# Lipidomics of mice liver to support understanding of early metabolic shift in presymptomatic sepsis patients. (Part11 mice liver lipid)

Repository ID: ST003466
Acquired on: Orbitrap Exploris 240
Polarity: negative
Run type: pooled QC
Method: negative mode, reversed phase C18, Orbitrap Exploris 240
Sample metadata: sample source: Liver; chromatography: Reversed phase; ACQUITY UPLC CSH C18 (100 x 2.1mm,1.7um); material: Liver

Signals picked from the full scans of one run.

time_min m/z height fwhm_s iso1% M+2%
13.99 1277.101 2.1e6 6 - -
13.99 1250.216 2.0e6 4 - -
14.00 1205.173 2.0e6 8 - -
14.02 1157.168 4.0e6 7 105 -
14.03 1055.245 1.5e7 4 99 98
14.03 1085.128 6.5e6 7 94 97
14.03 461.116 5.2e6 3 35 22
14.03 507.121 2.3e6 4 45 25
14.03 1169.237 2.1e6 6 112 -
14.04 1093.220 3.0e6 5 73 54
14.04 1091.222 2.3e6 5 104 -
14.06 789.144 1.9e6 5 67 62
14.12 1117.211 9.7e6 6 67 -
14.12 1025.162 9.6e6 7 100 93
14.12 1120.208 1.9e6 5 51 17
14.12 1153.187 1.8e6 5 70 54
14.15 1086.129 3.9e6 5 - -
14.17 1205.261 4.5e6 10 107 -
14.19 743.139 4.1e6 6 - -
14.19 745.138 2.2e6 6 50 22
14.19 1395.292 2.0e6 7 58 26
14.20 1321.329 1.2e8 3 129 -
14.20 223.028 4.7e7 3 - -
14.20 239.060 2.7e7 3 - -
14.20 313.078 2.4e7 3 20 14
14.20 1313.299 1.5e7 3 79 70
14.20 1311.299 8.1e6 3 127 -
14.20 297.047 7.3e6 4 - -
14.20 224.027 6.5e6 3 7 7
14.20 202.079 5.2e6 4 12 -
14.20 1338.318 5.0e6 3 116 -
14.20 225.025 4.2e6 4 - -
14.20 1390.315 4.1e6 4 126 -
14.20 387.097 3.8e6 3 35 17
14.20 240.059 3.0e6 3 9 -
14.20 241.057 2.5e6 3 - -
14.20 1389.314 2.5e6 5 - -
14.20 1354.192 1.8e6 13 106 -
14.21 1025.252 1.9e6 3 90 69
14.22 859.690 3.8e6 5 53 17
14.37 692.620 2.2e7 5 49 15
14.37 682.591 6.6e6 5 55 43
14.37 709.610 3.4e6 5 48 15
14.37 760.607 1.8e6 4 51 11
14.40 666.604 5.9e6 4 49 14
14.40 656.575 1.9e6 4 43 36
14.43 1189.247 2.2e6 5 85 -
14.43 1307.186 2.1e6 26 121 -
14.43 1097.201 1.9e6 4 103 98
14.43 1187.252 1.7e6 4 103 -
14.44 1218.135 4.2e6 11 - -
14.44 1217.135 3.4e6 24 - -
14.44 1220.134 3.3e6 16 63 42
14.45 1395.348 7.6e7 4 130 -
14.45 223.028 4.2e7 4 - -
14.45 239.060 2.1e7 4 - -
14.45 313.078 1.1e7 4 22 14
14.45 1385.320 5.9e6 4 137 -
14.45 224.027 5.4e6 4 10 6
14.45 1248.219 4.4e6 23 108 -
14.45 225.025 4.3e6 4 - -
14.45 297.047 4.3e6 4 - -
14.45 1412.334 4.2e6 4 104 -
14.45 1464.333 2.8e6 4 142 -
14.45 202.079 2.6e6 5 15 -
14.45 240.059 2.5e6 4 11 -
14.45 241.056 2.0e6 3 - -
14.57 1250.217 3.5e6 23 67 -
14.57 1247.218 3.5e6 23 - -
14.57 1157.168 3.3e6 7 112 -
14.66 680.620 1.7e6 4 50 17
14.67 1469.367 4.0e7 3 141 -
14.67 239.060 1.2e7 3 - -
14.67 313.078 7.4e6 3 23 15
14.67 297.047 3.5e6 3 - -
14.67 1459.338 3.4e6 5 139 -
14.67 202.079 2.5e6 4 10 -
14.67 1486.352 2.1e6 5 114 -
14.67 1397.237 2.0e6 10 126 -
14.68 223.028 2.8e7 3 - -
14.68 224.027 3.7e6 3 9 6
14.68 225.025 2.6e6 4 - -
14.69 1218.135 2.6e6 5 108 75
14.83 1187.251 2.7e6 5 116 -
14.87 1157.168 4.4e6 7 106 107
14.88 223.028 1.4e7 3 - -
14.88 239.060 4.1e6 3 - -
14.88 313.078 3.5e6 3 21 15
14.88 297.047 2.3e6 3 - -
14.88 224.027 1.8e6 3 8 7
14.90 694.635 3.1e6 4 50 14
15.07 223.028 9.0e6 4 - -
15.07 239.060 2.6e6 4 - -
15.07 313.078 2.0e6 4 21 14
15.22 1447.965 3.4e6 5 91 43
15.25 223.028 5.9e6 4 - -
15.25 239.060 1.8e6 4 - -
15.42 223.028 3.4e6 4 - -
15.58 223.028 1.9e6 4 - -
21.02 248.960 2.9e6 19 4 -
21.02 316.948 2.9e6 9 6 3
21.02 520.910 2.4e6 7 12 3
21.02 452.922 2.3e6 7 9 4
21.02 588.897 2.3e6 7 11 5
21.02 384.935 2.1e6 7 6 3
21.19 249.978 2.5e6 3 - -
